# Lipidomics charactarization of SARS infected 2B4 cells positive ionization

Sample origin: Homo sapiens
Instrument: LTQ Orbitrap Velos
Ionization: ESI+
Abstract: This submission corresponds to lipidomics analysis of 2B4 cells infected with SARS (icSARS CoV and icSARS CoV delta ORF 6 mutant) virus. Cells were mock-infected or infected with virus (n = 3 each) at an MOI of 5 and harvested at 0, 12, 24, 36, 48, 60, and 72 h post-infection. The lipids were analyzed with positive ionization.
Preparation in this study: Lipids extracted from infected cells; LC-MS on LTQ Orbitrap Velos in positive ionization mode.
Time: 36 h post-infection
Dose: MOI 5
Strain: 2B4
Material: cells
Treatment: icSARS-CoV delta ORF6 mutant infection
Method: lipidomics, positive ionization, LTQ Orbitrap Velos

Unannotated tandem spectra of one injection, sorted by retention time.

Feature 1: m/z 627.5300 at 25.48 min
341.2791(100),342.2843(39),345.2578(37),339.2547(36),343.2698(19),265.2252(16),340.2841(13),289.2103(9),271.1812(8),321.2653(6),553.6007(6),269.1923(6),203.1163(6),571.5054(6),163.0729(5),201.0949(5),247.1647(5),609.3731(5)

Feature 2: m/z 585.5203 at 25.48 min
269.2059(100),203.1377(28),298.1912(23),281.2104(23),287.2292(20),299.2857(18),297.1144(15),529.3423(14),271.2292(14),567.4298(12),225.1897(11),353.2962(11),585.5215(11),171.0682(9),185.0802(8),157.0385(8),343.2895(7),213.1185(7)

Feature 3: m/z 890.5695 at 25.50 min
872.6692(100),631.5967(20),705.6149(16),609.5267(15),834.6682(14),630.6793(14),505.2373(14),873.5792(13),506.3193(12),854.6815(12),283.0785(12),548.6372(12),566.6044(11),799.4092(11),761.3361(10),287.0226(10),855.5248(9),628.7605(8)

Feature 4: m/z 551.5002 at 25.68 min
239.1403(100),533.3962(22),495.3362(11),221.1313(11),137.0283(8),123.0352(8),151.0610(5),165.0846(4),417.3689(4),534.4770(3),125.0462(3)

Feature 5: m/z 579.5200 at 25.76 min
579.5237(100),266.2251(26),265.2309(20),240.1970(14),239.2062(14),322.2625(9),267.2306(8),248.2146(5),505.5008(5),321.2709(5),504.5066(5),241.2578(4),247.2159(4),323.2553(4),523.3837(4),561.4699(3),135.0812(3),151.0751(2)

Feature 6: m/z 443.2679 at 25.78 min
387.1835(100),425.2953(6),298.2715(5)

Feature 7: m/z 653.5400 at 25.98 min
342.2593(100),341.2651(88),653.5480(44),368.2261(25),343.2986(20),367.2225(16),185.0641(15),171.0358(15),371.2595(15),267.1749(14),213.0825(13),339.2575(13),201.0870(13),211.0717(12),169.0211(12),145.0279(12),159.0470(11),183.0373(11)

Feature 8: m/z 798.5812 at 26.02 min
613.5157(100),599.5131(39),780.5463(17),460.2715(7),459.3161(6),657.5572(4),614.2483(4),183.9890(3)

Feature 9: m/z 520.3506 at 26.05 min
464.2547(100),502.4161(77),463.2758(67),503.3546(54),226.1894(46),210.0898(24),338.2195(24),501.3860(18),295.1521(18),462.3375(16),485.3406(15),465.2340(15),227.1404(12),352.2671(12),264.2725(10),489.4967(9),321.2806(8),490.4308(8)

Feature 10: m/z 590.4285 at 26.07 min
573.3851(100),476.2803(35),572.3876(16),314.3151(12),303.1543(10),313.1715(9),420.2157(9),475.3771(8),534.2872(7),544.5059(6),555.3312(6),419.2240(5),449.4180(5),315.2715(4),530.4252(4),251.2135(4),328.3506(3),265.2587(3)

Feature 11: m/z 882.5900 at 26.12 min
864.5397(100),622.4888(60),282.9165(27),623.5475(20),865.7320(17),227.1682(14),854.6223(14),697.5851(13),847.6891(12),846.6265(10),621.5873(9),184.0315(8),577.7331(8),286.9396(7),673.6237(7),683.5842(6),600.5624(6),603.5895(6)

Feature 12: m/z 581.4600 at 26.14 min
270.2607(100),271.2546(40),563.4785(21),562.4843(17),525.3349(8),337.1650(6),371.0440(6)

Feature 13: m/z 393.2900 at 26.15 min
281.1299(100),337.2156(95),280.1428(67),148.9773(56),375.3144(52),149.9775(49),150.9750(36),113.0890(35),263.1444(29),349.1902(27),114.0856(25),262.1243(24),279.2354(17),71.0953(14),168.0065(11),261.1370(10),166.9577(10),169.0285(7)

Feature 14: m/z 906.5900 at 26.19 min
888.6414(100),889.6781(84),646.4890(50),877.5911(35),900.9109(29),777.5080(15),622.3618(14),627.7194(13),897.4756(13),723.7229(13),721.5525(13),794.8211(12),431.3669(11),255.2343(11),844.7499(11),604.0479(11),846.5524(11),536.3550(11)

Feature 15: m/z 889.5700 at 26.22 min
629.5298(100),628.5585(34),627.5236(22),871.5543(8),342.2688(5),630.2288(4),343.2193(4),341.2451(4)

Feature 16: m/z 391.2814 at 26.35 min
279.0944(100),148.9553(83),261.0326(58),113.0894(41),166.9705(17),71.1040(13),347.1497(9),335.1486(4),373.2494(4)

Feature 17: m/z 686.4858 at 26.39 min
228.1631(100),669.4864(60),459.3225(28),403.2154(15),175.1128(9),193.1345(8),613.4261(5),347.1395(5),211.1168(4)

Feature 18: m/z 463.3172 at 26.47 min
463.3145(100),445.3531(7),407.2198(6),446.3256(2),425.3500(2),448.2722(1),196.9686(1),435.3118(1),341.3377(1),427.3230(1),290.2239(1),390.2369(1),337.1256(1),123.0734(1),417.3201(1)

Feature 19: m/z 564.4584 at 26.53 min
270.2784(100),546.4847(48),321.1879(22),547.4547(5),271.2959(4)

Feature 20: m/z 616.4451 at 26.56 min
598.3923(100),341.2884(55),607.6189(53),327.2659(43),599.4314(42),342.3095(27),328.2729(26),345.3501(20),529.4731(17),560.4174(17),581.3789(13),298.2756(10),339.3102(9),460.3158(9),331.3210(8),271.2002(8),570.4741(8),346.3148(7)

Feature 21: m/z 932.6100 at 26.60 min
286.9677(100),914.6155(93),627.5510(50),915.5079(29),896.7097(27),785.5403(23),747.3854(21),672.6678(20),803.5653(19),876.5868(16),903.6840(14),287.9618(12),654.6732(10),691.0814(10),904.8296(10),668.5611(9),674.8191(8),650.0896(8)

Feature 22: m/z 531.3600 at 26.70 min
513.3361(100),475.2688(20),474.3195(16),457.2910(8),514.0482(4)

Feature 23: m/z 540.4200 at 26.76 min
522.4195(100),270.2463(81),484.3745(54),521.4782(36),523.4233(23),271.2628(20),288.2562(17),358.2089(10),344.2791(8),316.2451(7),466.3476(7),281.1318(5),272.2368(4),496.4261(4),345.3823(3)

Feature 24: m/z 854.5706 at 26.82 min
836.5907(100),655.5468(92),544.3365(86),837.6103(46),183.9921(33),259.1051(31),818.6851(17),794.5483(15),835.8130(14),579.5280(14),796.5829(13),819.5833(13),628.6089(13),526.3499(12),669.5778(12),577.5581(11),713.5540(9),799.4105(9)

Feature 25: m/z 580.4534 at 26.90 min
270.2313(100),562.4523(31),337.1896(9),271.1846(4)

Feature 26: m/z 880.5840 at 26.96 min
862.5854(100),793.5958(44),621.5835(30),863.6239(28),570.3950(22),184.0662(18),695.6382(18),605.6022(16),739.5416(11),782.6475(11),827.6227(10),282.9646(10),826.5752(10),639.6579(10),845.5396(9),822.6953(9),824.4572(9),686.5688(8)

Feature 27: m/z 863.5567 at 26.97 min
678.5731(100),845.6177(67),652.5613(37),603.6246(28),511.4374(23),510.3764(17),827.5641(10),846.6700(8),819.7316(7),539.3470(7),677.5694(7),834.6195(6),649.5500(6),651.6146(5),817.5630(5),765.6657(4),807.6021(4),611.3174(4)

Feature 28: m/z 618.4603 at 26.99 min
601.3502(100),600.3969(17),279.2278(11),265.2026(10),531.3705(9),343.3246(7),342.2980(7),335.2772(6),529.2658(5),341.2744(5),280.2466(5),543.4953(4),266.2255(3)

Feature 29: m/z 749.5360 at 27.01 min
183.9985(100),731.5139(20),253.0186(18),661.4698(17),660.4934(14),534.3351(14),719.4427(13),377.1613(11),632.5710(10),564.5390(9),651.5491(6),703.6110(5),677.5381(5),617.4760(5),732.4118(4),631.5271(4),574.4905(4),642.5338(4)

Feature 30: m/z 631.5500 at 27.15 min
631.5428(100),346.2540(85),345.2511(59),290.2042(22),289.2052(19),267.2202(19),556.5446(18),268.2114(16),342.2934(16),347.2393(16),163.0885(15),272.2128(14),271.1971(13),341.2803(13),189.0944(10),574.5688(10),175.0903(10),328.2416(9)

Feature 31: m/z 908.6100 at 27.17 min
648.5840(100),890.5786(85),650.6072(83),879.6528(67),891.4329(31),628.6454(25),712.6330(24),282.9808(24),873.5906(20),626.5551(16),647.5524(16),666.7452(9),683.5959(9),817.8019(8),649.5231(8),287.0207(8),847.3906(8),852.2873(7)

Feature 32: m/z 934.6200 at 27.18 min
674.5432(100),916.6068(48),673.8091(24),286.9553(24),917.4984(14),652.4314(12),283.0643(12),878.5659(10),749.5526(9),899.5722(8),676.4883(8),692.5561(7),629.4409(7),905.7208(7),819.7529(7),675.4495(7),904.7824(5),848.6767(5)

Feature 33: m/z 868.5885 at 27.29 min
850.6119(100),683.6807(17),851.5750(13),832.5410(12),454.3174(11),627.6431(8),628.5220(8),183.9989(8),770.5621(6),727.4902(5),564.3053(4),508.4448(4),600.3204(4),584.2329(4),781.3344(4),544.4898(4),701.4625(3),809.6672(3)

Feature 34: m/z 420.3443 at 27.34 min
270.2468(100),177.0770(49),364.1748(13),402.3438(8),291.0497(5),363.1687(3)

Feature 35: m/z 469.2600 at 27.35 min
433.2717(100),399.1762(43),413.2424(5),451.3107(4)

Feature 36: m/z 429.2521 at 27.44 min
373.1537(100),340.9889(8),411.3040(8),374.1790(4),317.1120(4),318.9003(3)

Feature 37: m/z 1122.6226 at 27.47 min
857.4683(100),1105.5852(20),573.3158(15),989.5539(12),289.1816(11),759.3629(9),1007.5794(8),741.4744(7),909.4123(7),873.4727(4),493.2309(3)

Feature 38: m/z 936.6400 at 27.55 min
751.4211(100),750.4694(51),807.5149(24),733.4105(22),676.5338(20),901.6415(18),695.3401(17),694.4879(15),732.4789(13),806.6385(11),789.5812(10),845.6021(9),863.4810(8),749.6445(7),528.2859(6),788.5643(4),529.3183(4),638.3389(4)

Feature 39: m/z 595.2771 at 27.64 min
578.1487(100),239.1514(30),321.9638(23),539.3480(4)

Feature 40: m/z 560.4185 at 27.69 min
542.4303(100),543.4651(58),504.4228(51),514.3214(16),251.1617(14),500.4922(13),524.4937(11),518.3588(9),417.1961(9),525.4653(9),522.3884(9),551.8904(8),239.1469(8),473.3965(8),503.2967(7),532.3752(7),301.3264(6),501.4512(5)

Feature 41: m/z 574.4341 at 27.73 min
319.1251(100),556.3641(80),518.3041(66),375.1873(53),557.4434(44),455.3018(30),500.3656(24),427.3003(17),528.4756(17),539.4095(15),445.2206(15),501.3503(13),565.3976(12),361.2455(11),441.3670(10),411.3297(10),515.4542(10),413.3090(9)

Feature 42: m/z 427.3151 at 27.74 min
427.3202(100),327.2188(72),409.2895(18),397.3074(11),371.2229(11),345.2032(5)

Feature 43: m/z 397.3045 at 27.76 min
327.1982(100),341.1938(43),379.2768(14),119.0341(12),271.1033(9),285.1223(6),315.1993(4)

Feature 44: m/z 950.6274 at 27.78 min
765.3458(100),709.2966(81),653.2396(25),747.3932(16),821.3896(13),803.4745(7),691.3508(7),597.2572(5),859.6421(4),543.3117(3)

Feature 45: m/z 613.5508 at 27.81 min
269.1522(100),327.2319(79),557.2735(55),203.0901(36),595.3506(29),309.2178(26),287.1735(25),271.1646(17),381.2775(14),596.3515(12),253.2095(12),171.0247(12),343.2126(10),199.0770(9),185.0676(8),291.2130(8),187.0685(8),201.0760(8)

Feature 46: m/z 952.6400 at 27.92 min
767.4262(100),711.3495(74),766.5174(69),710.3976(58),692.4536(23),749.4839(21),655.3511(20),765.5916(19),654.2866(18),709.3140(16),823.5179(15),748.5183(12),805.5560(11),693.4847(9),934.5981(8),861.5215(6),822.6140(5),879.4904(4)

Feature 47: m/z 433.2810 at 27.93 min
377.1616(100),363.1761(47),397.2959(31),415.3055(5),364.1744(4),320.8916(3),398.2779(3),322.9006(3)

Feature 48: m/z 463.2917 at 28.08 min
463.2923(100),363.2094(85),427.3356(59),445.2960(16),433.2908(11),407.2755(9)

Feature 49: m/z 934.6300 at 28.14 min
749.3627(100),693.2629(28),805.3976(26),731.4252(23),899.5684(13),787.4838(11),843.5763(9),674.5176(7),527.2894(6),861.6679(6),637.2318(4),916.7518(4),583.4566(3)

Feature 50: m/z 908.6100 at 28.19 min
648.5230(100),890.5906(90),879.6214(56),891.6633(37),650.5845(20),283.1173(17),653.5741(16),649.7910(13),630.6107(11),748.4988(10),647.5585(10),873.4897(8),628.6142(8),723.5603(8),893.5732(8),652.5568(8),666.3307(7),852.5932(6)

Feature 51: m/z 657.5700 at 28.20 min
372.2970(100),371.2999(63),342.3191(57),341.3116(55),203.1471(36),373.2935(21),204.1695(21),215.1280(20),298.2355(20),201.1366(19),267.2177(19),582.5901(18),316.2484(18),268.2365(17),297.2516(17),639.5682(17),145.0564(16),354.3045(16)

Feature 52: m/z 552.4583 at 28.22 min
298.2701(100),534.4573(75),535.4362(12),342.1892(8),316.2692(6),281.0935(5),270.2462(5),496.2617(4)

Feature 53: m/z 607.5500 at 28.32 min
266.1833(100),265.1988(98),589.4264(58),267.2059(54),268.2022(41),322.2391(28),532.5164(24),321.2370(23),551.3611(23),248.1674(20),247.1757(19),533.5170(17),249.1817(11),269.1895(10),135.0208(10),323.2200(9),183.9970(9),151.0737(8)

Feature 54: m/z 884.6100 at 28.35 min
866.6063(100),624.5129(22),849.6235(20),625.4981(20),283.0279(19),508.3832(17),867.5966(12),848.5112(12),628.5380(10),183.9757(9),769.2835(8),605.5897(8),627.5126(7),305.1111(7),671.5341(7),825.6422(6),856.6996(6),824.6186(6)

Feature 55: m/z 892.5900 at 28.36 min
763.3745(100),707.3094(80),819.4618(54),745.4517(47),557.2328(33),501.1916(29),689.4013(27),801.5086(25),651.2910(23),857.6027(14),874.5798(13),539.2823(10),875.5596(9),633.1616(8),483.1799(7),595.2740(4),323.1333(4),764.0294(3)

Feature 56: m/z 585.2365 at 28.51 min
568.1467(100),211.1563(23),339.9778(14)

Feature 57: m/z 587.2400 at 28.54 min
570.2334(100),569.5880(19),211.1611(17),341.9886(8),212.1715(5),568.6239(4),339.9405(3),213.1904(3)

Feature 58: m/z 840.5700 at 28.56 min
655.5806(100),654.6094(12),822.5759(10),653.5761(8),629.5843(3)

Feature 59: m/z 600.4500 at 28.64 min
313.2247(100),314.2403(78),544.3640(49),582.3079(30),583.4669(21),543.4276(12),269.1958(8),270.1929(7),565.3665(4),488.2776(4),203.1869(4),343.2699(3),367.2940(3),263.1745(3)

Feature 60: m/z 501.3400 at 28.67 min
445.2435(100),444.3109(99),443.3504(13),445.8437(6),191.1214(3)

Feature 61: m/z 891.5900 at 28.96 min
631.5881(100),873.6742(73),706.6506(55),874.6401(25),856.6959(19),507.3239(15),845.5908(15),609.6107(11),831.6979(11),862.6333(11),539.4383(10),629.6562(10),505.2228(10),607.5057(10),583.3054(9),506.4500(8),611.4669(8),873.0352(8)

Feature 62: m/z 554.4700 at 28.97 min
536.4684(100),498.3856(19),299.2805(16),298.2638(14),413.2536(10),535.4797(10),300.2636(10),537.4388(8),270.2102(4)

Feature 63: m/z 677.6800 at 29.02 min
339.3195(100),340.3050(53),338.3061(49),183.9953(18),621.4858(8),660.4384(7),659.4153(5),603.3840(4),322.2441(4),321.3356(4),622.4435(3),185.0732(3)

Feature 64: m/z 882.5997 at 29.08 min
864.6570(100),622.5421(67),795.6475(33),627.5251(28),846.6478(26),572.4358(21),282.9762(16),598.2505(15),621.6068(15),865.5463(13),781.5004(13),822.7515(12),544.4517(11),623.5745(11),848.2665(11),184.0703(11),864.0395(10),701.5012(10)

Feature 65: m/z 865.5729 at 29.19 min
680.6674(100),847.6414(51),605.5822(32),654.6495(16),848.6384(15),666.6398(9),583.4047(7),805.8563(6),679.6913(6),853.4289(6),653.6075(6),819.6688(6),463.3002(6),831.8971(6),709.6351(6),652.6583(5),581.4360(5),800.1569(4)

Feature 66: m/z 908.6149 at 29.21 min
648.5102(100),890.6083(41),891.7357(31),283.0228(19),255.2516(15),650.6359(12),649.5609(12),848.3433(10),787.6052(10),873.5589(10),647.7106(10),852.5289(8),626.6946(6),797.2203(6),886.8551(6),577.3955(6),817.6602(6),227.2782(5)

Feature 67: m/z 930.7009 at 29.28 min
912.5803(100),287.0443(70),670.6116(30),913.5679(25),299.0297(24),895.7473(21),309.3294(19),786.6856(18),874.5812(18),688.5367(16),313.3058(16),650.6494(16),884.6619(16),848.9153(15),922.7507(13),669.6127(12),735.7175(12),609.3527(11)

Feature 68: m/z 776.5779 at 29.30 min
591.5294(100),758.5861(72),183.9880(45),577.5390(20),592.1318(4)

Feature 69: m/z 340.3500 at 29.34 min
322.2685(100),304.2711(54),323.2544(28),305.2669(14),255.1926(4),269.1913(4),283.2357(4),241.1761(4)

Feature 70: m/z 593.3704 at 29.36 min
537.3491(100),575.4692(48),584.8931(28),547.4594(27),585.5051(22),576.4493(15),519.4095(15),298.2508(12),459.2189(11),253.1949(11),265.2344(10),267.3192(9),536.4133(8),557.4391(7),574.5961(7),387.2383(7),299.3597(6),266.2648(5)

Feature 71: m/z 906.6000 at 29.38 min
888.5870(100),646.5826(67),889.7074(31),871.5978(29),282.9254(19),765.6834(18),707.6672(16),850.5461(15),821.5862(14),870.7037(13),727.2725(12),721.5486(11),877.5758(11),184.0214(11),657.3356(10),832.0283(10),568.3635(10),311.2419(10)

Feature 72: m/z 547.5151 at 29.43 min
210.1570(100),530.5292(83),227.1813(33),529.5209(5),512.4988(4)

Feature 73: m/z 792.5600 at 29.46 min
607.5787(100),606.6282(19),605.6079(14),774.5835(12),758.5480(4),184.0385(4),608.2657(4)

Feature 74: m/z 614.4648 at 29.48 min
597.3544(100),596.3235(63),327.2970(40),481.2935(37),558.3854(31),328.3062(31),275.1184(24),579.4420(17),269.2028(14),270.2549(13),358.1451(10),513.2775(10),559.3350(7),556.6026(7),578.5153(6),605.8339(6),287.3244(6),203.0916(6)
